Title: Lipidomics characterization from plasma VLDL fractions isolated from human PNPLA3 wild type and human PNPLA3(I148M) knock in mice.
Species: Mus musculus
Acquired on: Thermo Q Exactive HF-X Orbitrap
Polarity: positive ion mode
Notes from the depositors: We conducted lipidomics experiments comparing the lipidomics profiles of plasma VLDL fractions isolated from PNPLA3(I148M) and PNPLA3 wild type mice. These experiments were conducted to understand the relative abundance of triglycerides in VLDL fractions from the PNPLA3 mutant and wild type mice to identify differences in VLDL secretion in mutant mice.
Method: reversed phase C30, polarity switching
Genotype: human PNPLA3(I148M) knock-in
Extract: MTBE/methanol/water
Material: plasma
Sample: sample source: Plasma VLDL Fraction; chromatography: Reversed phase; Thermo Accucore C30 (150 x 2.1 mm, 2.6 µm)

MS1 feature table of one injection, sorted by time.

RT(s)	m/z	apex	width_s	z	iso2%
751	224.1500	1.5e5	10	-	-
752	820.5250	7.7e5	9	1	-
752	872.5397	6.6e5	7	1	-
752	700.5724	5.2e5	5	-	-
752	801.5442	4.9e5	8	2	-
752	1195.3342	3.6e5	4	2	-
752	468.7913	3.3e5	6	-	-
752	685.6592	2.3e5	10	-	-
752	785.5365	2.1e5	6	-	-
752	469.3931	1.9e5	21	-	-
752	494.4768	1.8e5	10	-	-
752	840.6228	1.7e5	8	-	-
752	225.0654	1.5e5	18	-	-
753	783.5053	6.6e5	9	-	-
753	783.6815	4.3e5	7	-	-
753	940.5285	2.7e5	11	1	-
753	920.6101	2.6e5	8	1	-
753	791.6908	2.1e5	10	-	-
753	241.1294	1.8e5	21	-	-
755	807.0693	3.9e5	8	-	-
755	812.5980	2.4e5	9	-	-
755	336.3259	2.0e5	7	-	-
755	302.3051	1.9e5	6	-	-
755	703.5417	1.5e5	14	-	-
756	411.3513	2.1e5	7	-	-
756	722.5904	2.1e5	9	-	-
756	557.4450	1.8e5	6	-	-
756	202.3981	1.8e5	9	-	-
756	409.3125	1.6e5	6	-	-
756	229.1662	1.5e5	8	-	-
757	202.1421	4.1e5	11	-	-
757	355.2819	3.4e5	5	-	-
757	705.6396	3.1e5	7	-	-
757	339.1772	2.0e5	7	-	-
757	241.1658	2.0e5	9	-	-
757	556.5312	1.8e5	5	-	-
757	219.1452	1.6e5	5	-	-
757	563.5342	1.5e5	4	-	-
757	223.1181	1.4e5	8	-	-
758	202.1476	3.0e5	11	-	-
758	202.3929	2.5e5	8	-	-
758	221.1397	2.1e5	9	-	-
758	751.6340	2.1e5	7	-	-
758	241.2023	1.7e5	7	-	-
758	237.0961	1.7e5	6	-	-
758	221.1759	1.6e5	9	-	-
758	255.1815	1.6e5	6	-	-
759	739.5735	3.9e5	10	-	-
759	743.6767	3.3e5	8	1	-
759	786.6855	2.8e5	8	-	-
759	760.6694	2.7e5	5	-	-
759	243.1452	2.5e5	7	-	-
759	263.1250	1.9e5	6	-	-
759	244.1656	1.5e5	6	-	-
759	279.0935	1.5e5	4	-	-
759	331.1123	1.4e5	6	-	-
759	376.3185	2.8e5	5	-	-
759	443.3345	2.7e5	21	-	-
759	425.3664	2.4e5	21	-	-
759	323.1828	2.3e5	6	-	-
759	325.1614	2.2e5	11	-	-
759	652.5704	1.7e5	5	-	-
759	814.7163	1.6e5	6	-	-
759	301.1620	1.6e5	6	-	-
760	761.6888	3.5e5	39	-	-
760	466.4052	2.9e5	5	-	-
760	374.3029	2.8e5	7	-	-
760	637.6252	2.3e5	9	-	-
760	213.1099	2.2e5	4	-	-
760	432.2810	1.8e5	7	-	-
760	269.1973	1.6e5	4	-	-
762	204.1173	1.9e5	11	-	-
763	319.1724	2.5e5	9	-	-
764	1160.3368	7.5e5	8	1	-
764	758.1947	6.5e5	11	1	-
765	842.5235	6.0e5	10	-	-
765	896.6093	4.4e5	12	1	-
765	944.6797	3.2e5	11	-	-
766	398.7618	7.5e5	13	2	-
766	1159.3313	6.9e5	7	2	-
766	803.6097	4.1e5	11	-	-
766	811.5357	3.9e5	9	-	-
766	1156.8271	3.8e5	7	2	-
766	651.5666	3.7e5	23	-	-
766	757.8027	3.0e5	5	-	-
766	665.5995	3.0e5	10	-	-
766	301.4875	2.7e5	15	-	-
766	758.9680	7.2e5	8	1	-
766	1160.8399	7.1e5	5	2	-
766	848.5398	7.1e5	11	1	-
766	224.9470	5.5e5	11	-	-
767	758.6971	7.8e5	10	2	-
768	778.0462	7.7e5	9	-	-
768	718.6462	6.1e5	18	-	-
768	758.4186	5.8e5	11	-	-
768	916.5277	4.6e5	12	1	-
769	684.6116	3.6e5	5	-	-
769	703.5766	2.7e5	10	-	-
770	758.3971	4.7e5	12	-	-
770	733.5578	3.1e5	5	-	-
